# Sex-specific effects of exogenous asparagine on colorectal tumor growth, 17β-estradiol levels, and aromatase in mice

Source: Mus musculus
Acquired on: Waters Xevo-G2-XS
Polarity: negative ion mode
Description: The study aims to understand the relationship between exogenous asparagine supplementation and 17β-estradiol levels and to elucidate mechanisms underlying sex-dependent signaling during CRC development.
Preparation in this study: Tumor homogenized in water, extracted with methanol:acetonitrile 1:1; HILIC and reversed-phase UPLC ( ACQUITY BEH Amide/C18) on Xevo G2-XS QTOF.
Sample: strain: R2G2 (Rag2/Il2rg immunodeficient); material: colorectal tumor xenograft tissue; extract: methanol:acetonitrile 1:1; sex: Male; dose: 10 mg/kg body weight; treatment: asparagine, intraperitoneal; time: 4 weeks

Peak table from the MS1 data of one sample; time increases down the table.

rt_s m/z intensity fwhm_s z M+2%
100 277.217 1.4e3 2 - -
100 925.614 9.5e2 6 - -
100 912.569 9.2e2 8 - -
101 902.592 1.5e3 8 1 -
101 906.630 1.4e3 3 1 -
101 149.022 1.2e3 21 - -
101 309.067 1.2e3 3 - -
101 345.092 2.4e3 7 - -
101 904.602 1.5e3 4 - -
101 1070.632 1.4e3 2 - -
101 508.183 1.1e3 11 - -
101 716.514 1.0e3 5 - -
101 167.105 7.3e3 11 1 -
101 992.628 2.3e3 14 1 -
101 832.613 1.6e3 16 - -
101 305.248 1.1e3 4 - -
101 1073.649 1.0e3 12 - -
101 434.129 9.6e2 3 - -
102 91.054 2.5e3 11 - -
102 217.048 2.5e3 6 - -
102 1045.610 2.2e3 14 - -
102 103.002 1.7e3 10 - -
102 826.679 1.5e3 1 - -
102 596.525 1.1e3 28 - -
102 271.078 1.0e3 2 - -
102 457.156 9.2e2 3 - -
102 227.200 3.3e3 15 - -
102 401.155 3.0e3 6 - -
102 926.623 2.0e3 13 - -
102 1071.633 1.5e3 5 - -
102 928.637 1.5e3 12 - -
102 474.257 1.5e3 3 - -
102 895.618 1.3e3 6 - -
102 799.548 1.3e3 13 - -
102 925.606 1.1e3 3 - -
102 920.605 1.0e3 5 1 -
102 952.643 9.8e2 6 - -
102 163.038 9.7e2 30 - -
102 988.602 3.7e3 9 - -
102 966.620 1.6e3 4 1 -
102 1047.634 1.5e3 6 1 -
102 692.624 1.2e3 4 - -
102 905.553 1.1e3 7 - -
102 233.151 9.6e2 9 - -
103 1043.602 2.0e3 11 1 -
103 815.503 1.8e3 14 - -
103 1046.613 1.5e3 2 - -
103 950.629 1.1e3 4 - -
103 886.596 8.8e2 2 - -
103 429.336 1.3e3 8 - -
103 727.515 9.3e2 2 - -
103 692.615 9.3e2 16 - -
103 185.043 3.7e3 23 - -
103 456.154 3.5e3 6 - -
103 900.606 2.7e3 15 1 -
103 924.614 1.8e3 10 - -
103 317.099 1.5e3 5 - -
103 699.493 1.4e3 6 - -
103 277.217 1.3e3 4 - -
103 861.568 1.3e3 3 - -
103 970.644 1.1e3 13 - -
103 927.628 1.1e3 10 - -
103 993.638 1.1e3 8 1 -
103 301.213 1.0e3 8 - -
103 929.637 9.8e2 5 - -
103 725.491 4.2e3 12 - -
103 389.266 1.8e3 10 - -
103 896.596 1.5e3 6 - -
103 285.203 1.4e3 3 - -
103 201.112 1.1e3 4 - -
103 192.030 9.2e2 10 - -
104 834.562 5.2e3 23 - -
104 837.580 4.3e3 23 - -
104 863.597 1.5e3 21 - -
104 1070.612 1.3e3 3 - -
104 910.571 1.2e3 4 - -
104 843.532 1.2e3 12 - -
104 968.648 1.8e3 5 - -
104 908.570 1.5e3 3 - -
104 119.015 1.3e3 24 - -
104 967.629 1.0e3 7 - -
104 157.086 4.0e3 14 - -
104 327.230 1.3e3 15 - -
104 427.317 1.3e3 7 - -
104 764.552 1.2e3 3 - -
104 833.611 9.8e2 2 - -
105 159.064 6.4e3 6 - -
105 127.039 2.5e3 7 - -
105 816.551 2.2e3 2 - -
105 1047.624 1.4e3 3 - -
105 713.494 1.3e3 3 - -
105 969.637 1.1e3 11 - -
105 930.573 1.1e3 9 - -
105 254.216 1.0e3 10 - -
105 929.645 9.2e2 3 - -
105 944.631 2.5e3 18 1 -
105 942.618 2.5e3 12 1 -
105 964.599 2.5e3 12 1 -
105 966.627 1.9e3 6 - -
105 83.049 1.8e3 7 - -
105 351.215 1.5e3 20 - -
105 155.106 1.4e3 13 - -
105 733.502 1.2e3 40 - -
105 925.616 1.0e3 4 - -
105 192.033 9.3e2 2 - -
105 984.619 9.1e2 7 - -
105 887.567 8.9e2 2 - -
105 893.607 2.0e3 4 - -
105 241.217 1.4e3 3 - -
105 1046.620 1.2e3 5 - -
105 976.603 1.1e3 1 - -
105 734.508 9.1e2 17 - -
105 731.501 9.1e2 10 - -
106 285.207 1.7e3 5 - -
106 884.535 1.7e3 7 - -
106 904.605 1.5e3 2 - -
106 286.100 9.2e2 5 - -
106 862.592 2.6e3 18 - -
106 170.994 1.4e3 10 - -
106 135.943 1.3e3 10 - -
106 513.274 1.4e3 18 - -
106 941.612 1.2e3 3 - -
106 997.588 1.0e3 8 - -
107 280.232 2.8e3 3 - -
107 896.603 2.1e3 3 - -
107 363.117 1.5e3 9 - -
107 962.554 1.1e3 8 - -
107 871.696 1.1e3 9 - -
107 710.969 1.1e3 15 - -
107 783.515 1.0e3 40 - -
107 836.577 8.4e3 21 - -
107 874.556 4.4e3 14 1 -
107 835.564 2.8e3 26 - -
107 936.528 1.7e3 4 - -
107 898.555 1.5e3 17 - -
107 229.071 1.2e3 5 - -
107 962.540 1.2e3 6 - -
107 911.566 1.0e3 2 - -
107 838.592 8.7e3 19 - -
107 807.506 1.4e3 8 - -
107 730.503 1.1e3 9 1 -
108 860.577 1.8e3 3 - -
108 1019.601 1.5e3 12 1 -
108 713.486 1.5e3 6 - -
108 172.955 1.3e3 5 - -
108 891.591 2.2e3 17 - -
108 285.203 1.9e3 12 - -
108 889.575 1.6e3 4 - -
108 297.151 1.4e3 18 - -
108 264.158 1.4e3 4 - -
108 932.567 1.3e3 4 - -
108 984.604 9.5e2 3 - -
108 824.575 7.6e3 19 - -
108 892.600 4.8e3 19 - -
108 940.604 2.2e3 10 - -
108 896.590 1.9e3 1 - -
108 228.068 1.8e3 8 - -
108 284.267 1.7e3 4 - -
108 806.598 1.7e3 14 - -
108 748.671 1.4e3 13 - -
108 1022.611 1.1e3 8 - -
108 225.149 1.0e3 3 - -
108 305.245 9.7e2 26 - -
109 895.589 2.1e3 7 - -
109 938.541 1.8e3 3 - -
109 998.593 1.7e3 6 1 -
109 277.057 1.4e3 4 - -
109 861.559 1.2e3 2 - -
109 184.059 1.1e3 10 - -
109 935.577 9.4e2 8 - -
109 828.691 9.3e2 6 - -
109 878.588 8.9e3 21 1 -
109 876.573 7.6e3 19 1 -
109 839.594 3.7e3 19 - -
109 817.515 2.1e3 7 - -
109 263.041 1.4e3 10 - -
109 181.050 9.0e2 3 - -
109 907.635 9.0e2 2 - -
109 883.532 2.6e3 25 - -
109 826.677 2.2e3 6 - -
109 912.584 2.1e3 8 1 -
109 908.562 2.0e3 8 1 -
109 955.572 9.0e2 6 - -
110 825.580 4.4e3 19 - -
110 890.588 3.9e3 17 - -
110 893.603 3.0e3 4 - -
110 950.583 2.5e3 3 1 -
110 996.577 1.6e3 13 - -
110 897.600 1.5e3 11 - -
110 220.026 1.4e3 10 - -
110 313.162 1.1e3 7 - -
110 737.522 1.1e3 14 - -
110 979.607 1.0e3 5 - -
110 146.089 9.1e2 18 - -
110 821.587 8.9e2 6 - -
110 887.694 8.8e2 5 - -
110 884.553 2.2e3 4 - -
110 1000.607 1.8e3 6 1 -
110 941.602 1.4e3 4 - -
110 842.576 6.0e3 3 - -
110 902.595 2.0e3 3 - -
110 982.603 1.2e3 12 - -
110 1002.621 1.2e3 7 1 -
110 977.613 1.0e3 5 - -
110 124.970 1.0e3 20 - -
110 1043.597 9.6e2 3 - -
110 215.088 9.4e2 3 - -
111 273.074 1.2e3 3 - -
111 882.617 2.9e3 19 - -
111 264.154 1.1e3 3 - -
111 980.587 1.1e3 6 - -
111 895.596 2.1e3 4 - -
111 898.605 1.7e3 4 - -
111 900.611 1.6e3 1 - -
111 936.526 1.6e3 5 - -
111 781.585 1.5e3 6 - -
111 909.576 1.4e3 6 - -
111 952.602 1.4e3 4 1 -
111 956.594 1.3e3 3 - -
111 948.584 1.1e3 9 - -
111 192.030 1.1e3 5 - -
111 436.279 1.0e3 18 - -
111 1010.623 9.1e2 4 - -
112 205.107 2.2e3 27 - -
112 916.601 2.1e3 12 1 -
112 964.604 1.5e3 4 - -
112 886.695 1.4e3 5 - -
112 722.659 2.5e3 9 - -
112 803.575 2.2e3 19 - -
112 998.601 1.8e3 4 - -
112 903.593 1.6e3 8 - -
112 284.264 1.5e3 5 - -
112 1002.614 1.4e3 3 1 -
112 217.002 1.4e3 5 - -
112 782.598 1.3e3 6 - -
112 994.581 1.2e3 7 - -
112 923.582 1.1e3 4 - -
112 822.597 1.1e3 9 - -
112 884.544 2.6e3 2 1 -
112 165.053 2.2e3 18 - -
112 273.070 1.1e3 4 - -
112 809.505 1.0e3 9 - -
113 812.576 8.1e3 14 1 -
113 818.560 2.8e3 3 - -
113 970.567 1.9e3 10 - -
113 998.593 2.0e3 13 - -
113 746.667 1.8e3 3 - -
113 798.640 1.6e3 6 - -
113 1001.617 1.3e3 6 - -
113 791.539 8.8e3 13 - -
113 872.632 5.0e3 3 - -
113 888.590 3.0e3 8 1 -
113 760.522 2.5e3 14 - -
113 912.580 2.4e3 6 - -
113 922.578 1.9e3 15 - -
113 930.610 1.9e3 10 - -
113 932.576 1.3e3 5 - -
113 971.585 1.2e3 7 - -
113 874.680 1.2e3 7 1 -
113 919.621 1.2e3 3 - -
113 133.063 9.0e2 9 - -
114 121.027 7.7e3 28 - -
114 865.578 5.4e3 14 - -
114 871.591 4.2e3 3 - -
114 210.042 4.1e3 9 - -
114 926.593 2.3e3 9 - -
114 942.620 1.7e3 2 - -
114 887.571 1.2e3 7 - -
114 979.624 1.1e3 6 - -
114 982.594 1.1e3 3 - -
114 1008.629 1.0e3 9 - -
114 229.071 2.5e3 17 - -
114 827.668 1.4e3 5 - -
114 939.551 1.3e3 5 - -
114 1010.636 9.2e2 5 1 -
114 761.534 3.6e3 6 - -
114 980.584 1.1e3 8 - -
114 984.607 1.1e3 4 - -
114 145.086 9.5e3 21 - -
114 920.633 2.3e3 6 1 -
114 999.603 1.5e3 3 - -
114 153.090 1.2e3 25 - -
114 919.611 1.1e3 3 - -
114 241.217 9.8e2 5 - -
115 886.574 1.9e3 9 - -
115 914.669 9.1e2 6 - -
115 857.607 7.5e3 17 - -
115 814.589 5.0e3 11 1 -
115 1021.623 8.8e2 5 - -
115 918.619 2.0e3 5 - -
115 928.607 1.9e3 4 - -
115 736.525 1.9e3 24 - -
115 903.587 1.5e3 4 - -
115 174.120 1.4e3 8 - -
115 909.563 1.2e3 3 - -
115 863.569 1.1e3 7 - -
115 1064.816 8.8e2 8 - -
116 871.618 4.4e3 5 - -
116 239.015 3.3e3 12 - -
116 902.588 3.0e3 8 1 -
116 975.597 2.4e3 14 - -
116 938.545 2.2e3 6 - -
116 781.591 1.7e3 3 - -
116 956.684 1.3e3 3 1 -
116 823.563 1.1e3 4 - -
116 827.681 1.1e3 5 - -
116 360.189 1.1e3 7 - -
116 250.038 1.1e3 3 - -
116 1027.768 9.8e2 8 1 -
116 796.579 3.2e3 12 1 -
116 815.590 2.6e3 10 - -
116 798.594 2.0e3 6 1 -
116 931.617 1.1e3 11 - -
116 921.642 1.1e3 4 - -
116 785.511 9.4e2 30 - -
116 750.646 9.2e2 4 - -
116 959.714 8.8e2 4 - -
116 906.618 4.3e3 10 1 -
116 972.583 3.0e3 12 1 -
116 886.591 2.0e3 4 - -
116 915.551 1.8e3 5 - -
116 913.586 1.7e3 9 - -
116 941.575 1.3e3 3 - -
116 861.547 1.2e3 5 - -
116 925.592 1.2e3 6 - -
116 1012.642 9.9e2 5 - -
116 254.219 9.9e2 6 - -
117 974.594 4.0e3 16 - -
117 896.565 2.7e3 3 - -
117 782.601 1.7e3 13 - -
117 956.693 1.3e3 5 - -
117 995.615 1.0e3 4 - -
117 760.545 4.4e3 20 - -
117 904.602 3.5e3 12 - -
117 976.604 2.6e3 12 - -
117 914.556 2.6e3 4 1 -
117 926.603 2.5e3 6 1 -
117 280.235 1.8e3 3 - -
117 847.598 9.7e3 3 - -
117 283.263 5.7e3 6 - -
117 924.586 1.9e3 9 - -
117 958.707 1.5e3 5 - -
117 923.577 1.2e3 3 - -
117 994.590 9.1e2 2 - -
118 800.570 5.3e3 8 - -
118 359.187 4.6e3 14 - -
118 714.542 9.1e2 4 - -
118 248.974 8.7e3 5 - -
118 185.081 3.1e3 3 - -
118 958.586 2.4e3 2 - -
118 828.681 2.1e3 3 - -
118 982.598 1.3e3 3 - -
118 808.607 1.2e3 6 - -
118 202.986 1.2e3 15 - -
118 141.090 1.0e3 7 - -
118 830.746 2.6e3 7 - -
118 988.625 2.2e3 5 1 -
118 946.589 1.9e3 3 - -
118 995.632 9.4e2 3 - -
119 961.601 2.8e3 9 - -
119 881.606 2.6e3 25 - -
119 973.602 2.0e3 13 - -
119 905.608 1.9e3 8 - -
119 990.641 1.6e3 11 - -
119 977.619 1.6e3 10 1 -
119 971.574 1.1e3 4 - -
119 215.073 1.1e3 3 - -
119 158.059 6.1e3 20 - -
119 212.224 2.3e3 5 - -
119 956.578 2.1e3 6 1 -
119 784.584 1.2e3 14 - -
119 987.611 1.1e3 5 - -
119 842.697 1.1e3 2 - -
119 435.248 9.6e2 9 - -
119 816.687 8.8e2 3 - -
119 958.596 2.7e3 17 1 -
119 217.002 2.1e3 13 - -
119 986.617 2.1e3 11 1 -
119 899.585 1.9e3 12 - -
119 945.606 1.1e3 4 - -
119 1021.622 1.1e3 15 - -
119 844.721 9.3e2 4 - -
119 983.604 9.3e2 5 - -
120 962.611 7.9e3 9 1 -
120 960.598 4.9e3 11 - -
120 976.626 2.4e3 3 - -
120 201.023 2.2e3 19 - -
120 956.582 2.1e3 23 1 -
120 889.582 1.6e3 3 - -
120 885.567 1.4e3 2 - -
120 930.677 1.4e3 2 - -
120 991.650 9.4e2 3 - -
120 964.627 9.2e3 10 1 -
120 823.576 1.9e3 6 - -
120 984.601 1.7e3 14 - -
120 674.501 1.6e3 2 - -
120 941.609 1.6e3 3 - -
120 886.693 9.4e2 3 - -
120 761.544 2.8e3 4 - -
120 922.610 1.8e3 4 - -
